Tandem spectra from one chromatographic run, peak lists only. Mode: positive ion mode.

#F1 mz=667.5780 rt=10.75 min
mz: 369.350 370.354
relative abundance: 78.5 100.0

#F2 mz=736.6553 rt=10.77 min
mz: 88.076 178.999 184.071 431.273 433.262 449.290 701.557 701.587 719.590 736.658
relative abundance: 42.2 3.4 3.9 9.0 3.0 4.5 17.9 11.8 6.9 100.0

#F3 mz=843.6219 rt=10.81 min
mz: 195.036 843.614
relative abundance: 100.0 20.8

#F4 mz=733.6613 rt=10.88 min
mz: 59.063 147.117 163.144 175.144 184.075 195.034 369.354 674.578 674.606 733.661
relative abundance: 34.1 2.0 1.6 2.0 7.6 2.8 26.8 2.0 2.6 100.0

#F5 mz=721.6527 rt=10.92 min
mz: 59.063 147.117 369.366 370.354 371.351 372.365 400.412 451.202 580.536 580.549
relative abundance: 25.8 8.2 18.3 100.0 36.2 7.9 10.9 13.0 13.1 9.8

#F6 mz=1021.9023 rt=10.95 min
mz: 147.114 369.354 370.354 370.374 371.357 652.621 739.692 936.797 936.833 1004.912
relative abundance: 6.2 99.1 100.0 15.8 33.2 13.1 18.2 11.8 7.9 6.5

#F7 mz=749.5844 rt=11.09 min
mz: 100.114 147.118 161.131 257.234 259.240 321.209 369.350 381.234 399.267
relative abundance: 8.4 8.4 4.2 5.3 7.9 31.6 100.0 23.8 7.6

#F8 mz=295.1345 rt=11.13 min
mz: 116.968 134.978 195.035 237.083 295.136
relative abundance: 56.5 6.6 100.0 98.4 4.6

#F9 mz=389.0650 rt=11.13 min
mz: 116.968 134.978 195.036 371.054 389.063
relative abundance: 27.2 4.2 100.0 21.6 6.8

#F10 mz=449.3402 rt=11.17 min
mz: 59.062 195.037 196.033 197.040 254.996 391.371 449.339
relative abundance: 65.6 31.5 6.9 8.4 6.4 5.9 100.0

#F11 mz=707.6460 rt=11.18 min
mz: 59.063 184.071 369.350 707.642
relative abundance: 32.2 1.5 14.7 100.0

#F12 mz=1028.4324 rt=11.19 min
mz: 633.901 634.931 635.939 635.966 636.956 761.036 834.622 903.334 903.349 1028.431
relative abundance: 5.7 51.4 81.8 21.9 9.2 17.8 9.2 6.8 10.2 100.0

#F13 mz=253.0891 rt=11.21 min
mz: 59.063 116.968 134.978 195.036 253.088
relative abundance: 43.9 71.3 6.4 100.0 11.5

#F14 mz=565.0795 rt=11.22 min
mz: 195.035 329.008 371.053 565.083
relative abundance: 20.4 9.5 100.0 11.5

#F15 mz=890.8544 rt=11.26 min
mz: 575.500 589.553 591.568 593.584 603.536 605.550 617.582 619.603 873.828
relative abundance: 6.4 16.1 100.0 42.7 15.2 5.0 63.9 5.1 17.1

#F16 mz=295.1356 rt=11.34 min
mz: 116.968 134.978 195.036 237.083
relative abundance: 52.2 6.2 96.2 100.0

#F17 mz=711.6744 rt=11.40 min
mz: 59.062 369.356 694.383 694.640 711.673
relative abundance: 40.6 8.3 2.0 3.3 100.0

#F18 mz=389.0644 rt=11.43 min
mz: 116.968 134.978 195.036 371.055 389.066
relative abundance: 27.6 4.3 100.0 20.2 7.0

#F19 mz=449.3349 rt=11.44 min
mz: 59.063 195.034 197.043 217.014 237.085 449.334
relative abundance: 100.0 15.0 6.1 5.1 4.5 72.5

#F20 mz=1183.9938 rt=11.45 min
mz: 429.372 445.367 503.416 1183.982
relative abundance: 73.1 25.4 2.9 100.0

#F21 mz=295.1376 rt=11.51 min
mz: 116.968 134.979 195.036 237.083 295.138
relative abundance: 53.8 6.7 97.5 100.0 4.3

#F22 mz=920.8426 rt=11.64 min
mz: 369.351 623.573 647.577 835.665 920.837
relative abundance: 8.2 100.0 15.6 4.2 92.1

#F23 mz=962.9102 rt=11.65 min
mz: 549.485 577.514 605.546 633.584 661.607 663.623 689.640 691.653 962.901
relative abundance: 1.5 19.3 5.6 1.0 5.8 23.1 23.8 3.3 100.0

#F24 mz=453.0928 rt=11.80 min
mz: 217.017 259.065 453.092
relative abundance: 32.3 100.0 30.9

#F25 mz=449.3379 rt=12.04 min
mz: 59.063 195.035 196.038 197.039 238.999 255.093 449.336
relative abundance: 93.0 13.5 6.9 3.9 5.9 10.6 100.0

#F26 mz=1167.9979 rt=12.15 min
mz: 429.372 445.367 503.421 1167.991
relative abundance: 100.0 33.1 4.3 79.9

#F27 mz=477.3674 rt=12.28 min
mz: 59.062 195.035 217.017 241.104 283.230 372.935 416.967 417.052 460.282 477.370
relative abundance: 66.7 29.8 15.3 7.3 7.9 7.5 9.6 31.3 34.0 100.0

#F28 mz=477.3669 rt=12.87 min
mz: 59.063 195.035 217.019 283.225 372.944 416.984 417.054 417.071 460.281 477.366
relative abundance: 53.9 23.5 11.5 12.7 6.1 8.0 20.9 7.0 16.7 100.0

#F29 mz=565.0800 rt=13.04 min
mz: 195.035 310.996 329.007 371.053 565.082
relative abundance: 23.3 4.7 12.1 100.0 8.9

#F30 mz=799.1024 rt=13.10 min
mz: 217.018 411.046 587.063 605.074 799.103
relative abundance: 51.5 100.0 4.4 29.6 14.8

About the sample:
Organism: Homo sapiens
Run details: method: positive mode QTOF; material: fasted plasma; clinical group: bipolar disorder (type I)
Data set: Metabolomics Workbench ST000664 - GNPS - Nutritional Psychiatric Illness Studies
Accession: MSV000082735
